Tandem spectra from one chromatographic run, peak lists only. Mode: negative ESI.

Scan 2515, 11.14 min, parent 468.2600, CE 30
# > 70 %
61.9883	96.9599
# 10–30 %
67.9377	423.2751
# ≤ 10 %
67.9417	122.0696	439.0570

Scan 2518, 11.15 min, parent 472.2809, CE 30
# > 70 %
96.9600
# ≤ 10 %
61.9884	97.9592	98.9558

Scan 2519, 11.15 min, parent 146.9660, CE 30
# > 70 %
61.9884
# ≤ 10 %
87.9252	102.9487	125.9745	129.0401

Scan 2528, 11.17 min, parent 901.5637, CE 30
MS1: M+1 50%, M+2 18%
# > 70 %
493.2240
# 10–30 %
67.9387	96.9601	494.2281
# ≤ 10 %
67.9347	98.0269	214.9738	401.1354	414.6557	471.2431	540.0395	772.8422

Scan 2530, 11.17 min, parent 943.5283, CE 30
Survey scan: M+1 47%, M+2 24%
# > 70 %
471.2418
# 10–30 %
96.9600	472.2451
# ≤ 10 %
551.1990	943.5314

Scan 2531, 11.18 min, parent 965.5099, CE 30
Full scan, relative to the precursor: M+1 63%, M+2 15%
# > 70 %
471.2416	965.5106
# 30–70 %
96.9599	493.2234
# 10–30 %
472.2469
# ≤ 10 %
79.0521	173.2118	197.0298	328.7342	428.4743	494.2305	772.0330

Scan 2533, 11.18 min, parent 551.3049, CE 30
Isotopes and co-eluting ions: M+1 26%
# > 70 %
551.3044
# ≤ 10 %
61.9880	96.9599	124.8935	223.2083	286.1426	350.0952	371.3351	479.4731	534.4722

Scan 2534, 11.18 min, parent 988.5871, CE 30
# > 70 %
471.2416
# 10–30 %
96.9599	472.2446	943.5251
# ≤ 10 %
311.7765	471.3100	551.2002	584.4037	772.8870	891.3420	932.2869	944.5251

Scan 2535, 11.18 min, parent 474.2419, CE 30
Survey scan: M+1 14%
# > 70 %
474.2443
# 30–70 %
98.9557
# 10–30 %
96.9599	407.2798
# ≤ 10 %
97.9591	98.9639	406.2679

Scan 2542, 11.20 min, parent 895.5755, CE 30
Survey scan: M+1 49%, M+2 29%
# > 70 %
487.2368
# 10–30 %
96.9599	471.2414	488.2401
# ≤ 10 %
180.1195	222.7738	472.2456	489.2513	772.6739	789.9821

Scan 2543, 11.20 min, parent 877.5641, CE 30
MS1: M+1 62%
# > 70 %
471.2414
# 10–30 %
96.9597	472.2461
# ≤ 10 %
115.1394	239.1138	469.2268	530.7807	600.6534	647.6447	778.6362	807.1282

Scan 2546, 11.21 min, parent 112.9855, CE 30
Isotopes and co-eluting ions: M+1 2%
# > 70 %
56.7333	108.9569

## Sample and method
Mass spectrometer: Thermo Scientific Q Exactive Plus
